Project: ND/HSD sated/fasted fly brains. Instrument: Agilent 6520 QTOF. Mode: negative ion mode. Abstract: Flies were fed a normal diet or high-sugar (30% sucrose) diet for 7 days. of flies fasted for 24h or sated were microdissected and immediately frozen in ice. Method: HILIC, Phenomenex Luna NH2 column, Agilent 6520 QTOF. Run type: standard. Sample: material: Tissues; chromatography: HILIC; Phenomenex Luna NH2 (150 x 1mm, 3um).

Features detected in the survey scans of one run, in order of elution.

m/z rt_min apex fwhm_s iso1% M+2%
150.940 3.24 5.6e2 7 - -
116.962 3.26 7.4e2 13 - -
150.934 3.26 5.1e2 10 - -
294.885 3.27 4.7e2 7 - -
287.911 3.29 9.8e2 31 - -
115.076 3.29 9.4e2 30 - -
281.248 3.29 7.2e2 30 - -
212.915 3.29 7.2e2 25 - -
330.983 3.29 5.3e2 17 - -
233.923 3.31 1.1e3 16 - -
227.199 3.31 7.1e2 18 - -
112.985 3.31 5.7e2 18 - -
339.032 3.31 5.0e2 20 - -
209.934 3.31 4.8e2 5 - -
364.889 3.32 1.0e3 52 - -
253.018 3.32 7.4e2 25 - -
271.085 3.32 5.4e2 14 - -
258.921 3.34 8.2e2 29 - -
120.039 3.36 7.5e2 8 - -
605.996 3.36 5.1e2 32 - -
196.901 3.36 5.0e2 29 - -
390.810 3.36 4.9e2 20 - -
135.971 3.36 4.9e2 13 - -
258.917 3.37 5.9e2 16 - -
370.866 3.37 5.7e2 24 - -
280.992 3.37 4.9e2 15 - -
214.913 3.41 5.9e2 42 - -
194.933 3.46 7.8e2 6 - -
141.016 3.46 5.8e2 41 - -
263.044 3.47 6.6e2 21 - -
233.923 3.49 1.2e3 27 - -
1042.035 3.49 6.4e2 9 - -
256.235 3.49 5.8e2 34 - -
691.971 3.51 8.9e2 17 - -
968.995 3.51 5.4e2 14 - -
339.035 3.51 5.1e2 15 - -
234.920 3.52 9.6e2 14 - -
272.878 3.54 5.0e2 17 - -
120.039 3.56 6.4e2 5 - -
209.068 3.61 8.5e2 36 - -
212.909 3.67 4.8e2 7 - -
270.879 3.71 1.0e3 7 - -
171.137 3.79 9.6e2 14 - -
161.028 3.79 5.1e2 9 - -
270.884 3.81 1.1e3 30 - -
199.168 3.81 5.9e2 19 - -
337.897 3.81 4.7e2 6 - -
143.107 3.82 1.1e3 16 - -
654.303 3.82 6.3e2 15 - -
132.936 3.84 1.2e3 30 - -
336.896 3.84 8.0e2 14 - -
116.963 3.84 7.6e2 29 - -
227.200 3.84 7.2e2 27 - -
437.257 3.84 7.2e2 16 - -
141.018 3.84 6.9e2 9 - -
209.933 3.84 5.8e2 20 - -
527.324 3.86 8.9e2 13 - -
177.043 3.86 7.3e2 52 - -
366.885 3.86 6.0e2 26 - -
325.017 3.86 5.9e2 20 - -
310.899 3.87 9.8e2 30 - -
121.029 3.87 4.8e2 23 - -
325.022 3.89 7.2e2 13 - -
571.352 3.89 6.1e2 11 - -
466.306 3.89 5.1e2 19 - -
271.085 3.89 4.9e2 18 - -
114.926 3.91 5.6e2 17 - -
256.236 3.92 6.7e2 36 - -
270.880 3.94 1.1e3 16 - -
513.307 3.94 7.2e2 16 - -
205.156 3.94 6.3e2 7 - -
212.077 3.94 6.2e2 12 - -
354.853 3.94 5.1e2 22 - -
881.019 3.94 5.0e2 51 - -
483.298 3.96 8.2e2 7 - -
212.913 3.96 6.9e2 11 - -
275.106 3.96 6.5e2 5 - -
241.215 3.96 6.1e2 11 - -
233.043 3.96 6.1e2 13 - -
969.000 3.96 6.1e2 23 - -
192.903 3.97 1.3e3 14 - -
469.282 3.97 1.2e3 13 - -
309.180 3.97 1.2e3 5 - -
235.181 3.97 1.0e3 20 - -
336.897 3.97 9.7e2 17 - -
352.859 3.97 6.9e2 26 - -
115.077 3.97 6.9e2 22 - -
807.991 3.97 6.6e2 52 - -
706.991 3.97 6.3e2 13 - -
110.974 3.97 5.8e2 16 - -
214.913 3.97 5.5e2 12 - -
112.987 3.99 5.5e2 10 - -
135.970 3.99 5.4e2 14 - -
193.058 4.01 7.4e2 5 - -
464.270 4.01 6.4e2 18 - -
390.814 4.02 5.1e2 5 - -
411.243 4.04 9.7e2 18 - -
250.143 4.04 7.2e2 13 - -
467.143 4.04 7.0e2 9 - -
455.270 4.07 7.0e2 23 - -
794.013 4.11 5.7e2 13 - -
325.028 4.11 5.6e2 9 - -
253.084 4.11 5.4e2 4 - -
397.226 4.12 1.2e3 14 - -
499.291 4.12 5.9e2 11 - -
263.045 4.12 5.3e2 15 - -
395.388 4.14 1.1e3 19 - -
441.251 4.17 6.4e2 9 - -
248.043 4.17 5.0e2 11 - -
194.936 4.21 6.7e2 14 - -
381.375 4.22 1.2e3 16 24 -
253.082 4.24 9.4e2 7 - -
233.922 4.25 1.1e3 10 - -
654.305 4.25 6.9e2 20 - -
368.360 4.25 6.5e2 12 - -
287.911 4.25 5.0e2 30 - -
272.882 4.27 5.3e2 10 - -
249.035 4.29 7.3e2 10 - -
285.047 4.35 9.3e2 20 - -
246.049 4.39 5.6e2 13 - -
499.149 4.40 9.6e2 17 - -
353.338 4.40 6.7e2 7 - -
233.047 4.40 4.7e2 6 - -
353.343 4.44 9.2e2 17 - -
258.921 4.45 6.0e2 23 - -
241.073 4.47 1.0e3 20 - -
288.912 4.47 9.5e2 5 - -
233.926 4.47 7.9e2 7 - -
225.078 4.47 4.8e2 7 - -
112.985 4.50 5.5e2 25 - -
114.925 4.50 4.9e2 13 - -
325.311 4.52 5.4e2 7 - -
248.040 4.52 4.8e2 6 - -
261.058 4.54 1.1e3 23 - -
186.972 4.54 9.0e2 35 - -
969.000 4.54 6.7e2 32 - -
485.134 4.55 1.1e3 12 43 -
355.287 4.55 1.0e3 11 - -
135.970 4.55 7.1e2 5 - -
194.904 4.55 6.9e2 14 - -
177.041 4.55 6.3e2 21 - -
183.010 4.55 5.7e2 18 - -
366.890 4.55 5.5e2 12 - -
794.007 4.55 5.0e2 29 - -
212.914 4.57 6.4e2 11 - -
129.093 4.57 6.2e2 10 - -
336.900 4.59 7.7e2 33 - -
327.012 4.59 5.4e2 20 - -
293.886 4.59 4.7e2 14 - -
192.903 4.60 9.1e2 65 - -
115.076 4.60 8.1e2 19 - -
706.993 4.60 7.4e2 47 - -
214.915 4.60 5.2e2 32 - -
246.045 4.60 5.1e2 16 - -
119.976 4.60 4.8e2 10 - -
270.884 4.62 1.2e3 19 - -
471.114 4.62 5.8e2 13 - -
388.815 4.62 4.7e2 22 - -
336.895 4.64 8.9e2 13 - -
205.159 4.64 6.4e2 20 - -
199.170 4.64 6.1e2 22 - -
227.200 4.65 8.5e2 16 - -
253.018 4.65 8.0e2 21 - -
325.310 4.67 8.2e2 9 - -
256.234 4.67 7.1e2 10 - -
337.309 4.69 7.5e2 20 - -
209.933 4.70 5.3e2 23 - -
352.854 4.72 7.5e2 31 - -
958.968 4.72 7.2e2 28 - -
370.867 4.72 5.4e2 20 - -
156.945 4.75 6.7e2 59 - -
275.166 4.75 5.9e2 11 - -
192.901 4.77 8.6e2 26 - -
212.911 4.77 5.3e2 11 - -
881.021 4.77 5.0e2 41 - -
171.138 4.79 1.1e3 22 - -
263.050 4.79 7.0e2 9 - -
364.891 4.82 1.2e3 6 - -
143.107 4.89 1.1e3 15 - -
177.041 4.89 9.2e2 19 - -
235.180 4.89 6.4e2 50 - -
241.214 4.89 5.4e2 6 - -
311.899 4.89 5.3e2 13 - -
272.878 4.89 5.0e2 13 - -
605.996 4.90 5.6e2 28 - -
706.997 4.90 5.0e2 14 - -
297.278 4.92 9.8e2 22 - -
325.019 4.92 7.7e2 29 - -
212.075 4.92 6.7e2 35 - -
171.104 4.92 5.6e2 11 - -
270.880 4.94 1.2e3 23 - -
212.915 4.95 6.4e2 30 - -
352.854 4.95 5.5e2 5 - -
386.816 4.95 4.9e2 42 - -
129.090 4.97 6.3e2 14 - -
214.912 4.99 4.9e2 16 - -
116.962 5.00 7.9e2 50 - -
280.984 5.00 4.9e2 15 - -
727.994 5.04 7.1e2 45 - -
1017.983 5.04 6.1e2 43 - -
